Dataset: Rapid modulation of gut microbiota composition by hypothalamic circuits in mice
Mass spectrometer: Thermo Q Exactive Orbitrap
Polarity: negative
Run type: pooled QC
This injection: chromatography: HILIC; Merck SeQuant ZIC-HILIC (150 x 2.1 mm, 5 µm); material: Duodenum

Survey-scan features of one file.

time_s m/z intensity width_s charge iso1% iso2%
842 142.997 5.1e4 51 - - -
842 235.926 4.1e4 71 - - -
845 172.959 2.8e5 64 - - -
845 84.010 5.3e4 164 - - -
845 357.251 5.1e4 29 - - -
845 238.932 4.0e4 51 - - -
845 288.909 3.7e4 35 - - -
845 168.982 3.7e4 58 - - -
845 194.104 3.7e4 87 - - -
849 90.985 5.2e4 26 - - -
852 90.982 2.3e5 23 - - -
852 218.079 9.9e4 13 - - -
852 63.993 7.7e4 64 - - -
852 154.929 4.9e4 58 - - -
852 91.097 3.8e4 35 - - -
855 128.961 2.8e5 997 - - -
855 113.056 8.9e4 138 - - -
855 148.971 8.8e4 58 - - -
855 286.912 8.0e4 51 - - -
855 104.955 7.1e4 42 - - -
855 264.934 5.3e4 55 - - -
855 181.038 3.9e4 109 - - -
855 145.951 3.1e4 87 - - -
855 132.955 2.9e4 32 - - -
858 159.973 2.0e5 61 - - -
858 189.932 1.3e5 68 - - -
858 201.002 3.9e4 39 - - -
858 188.934 3.7e4 61 - - -
858 138.032 3.5e4 190 - - -
862 208.974 4.8e4 109 - - -
862 172.869 4.0e4 26 - - -
862 295.921 2.3e4 23 - - -
865 208.935 4.1e5 58 - - -
865 119.948 3.1e5 58 - - -
865 248.960 2.1e5 61 - - -
865 102.958 1.9e5 64 - - -
865 313.931 1.8e5 55 - - -
865 157.013 1.4e5 61 - - -
865 258.916 1.2e5 61 - - -
865 174.003 1.1e5 48 - - -
865 169.052 9.5e4 257 - - -
865 241.899 6.1e4 22 - - -
865 170.872 5.8e4 26 - - -
865 161.877 5.6e4 51 - - -
865 333.938 4.7e4 55 - - -
865 213.911 3.8e4 19 - - -
865 225.000 3.6e4 45 - - -
865 275.906 3.6e4 48 - - -
865 666.163 3.1e4 23 - - -
865 140.982 2.9e4 22 - - -
865 122.977 2.9e4 32 - - -
868 90.981 4.5e5 58 - - -
868 180.974 3.0e5 64 - - -
868 182.986 2.8e5 22 - - -
868 214.880 2.8e5 55 - - -
868 237.950 1.8e5 55 - - -
868 121.945 1.1e5 58 - - -
868 240.911 9.4e4 22 - - -
868 265.950 7.4e4 26 - - -
868 207.919 6.9e4 58 - - -
868 147.964 6.9e4 42 - - -
868 211.914 6.1e4 61 - - -
868 248.078 5.3e4 74 - - -
868 114.021 5.2e4 264 - - -
868 136.053 4.4e4 32 - - -
868 146.924 4.0e4 61 - - -
871 68.996 4.6e5 29 - - -
871 91.028 3.6e5 22 - - -
871 164.837 2.2e5 42 - - -
871 191.856 1.0e5 16 - - -
871 216.877 9.3e4 58 - - -
871 159.880 7.8e4 39 - - -
871 181.948 7.2e4 61 - - -
871 180.901 6.9e4 68 - - -
871 158.848 6.7e4 13 - - -
871 162.941 5.7e4 35 - - -
871 181.939 4.5e4 42 - - -
871 161.844 4.4e4 32 - - -
871 149.026 3.6e4 45 - - -
874 302.898 4.7e4 58 - - -
874 84.944 4.3e4 58 - - -
874 160.041 3.7e4 129 - - -
874 157.038 3.5e4 68 - - -
878 91.026 1.9e5 23 - - -
881 245.054 3.1e5 26 - - -
881 145.052 1.2e5 74 - - -
881 313.041 6.0e4 26 - - -
881 267.953 5.3e4 64 - - -
881 173.010 4.8e4 58 - - -
884 296.052 3.1e5 29 - - -
884 90.980 2.4e5 19 - - -
884 115.005 2.3e5 48 - - -
884 411.130 2.1e5 16 - - -
884 218.036 1.6e5 29 - - -
884 479.117 9.8e4 16 - - -
884 364.039 9.5e4 35 - - -
884 182.981 8.7e4 48 - - -
884 72.993 8.7e4 71 - - -
884 220.033 5.8e4 23 - - -
884 428.120 5.1e4 13 - - -
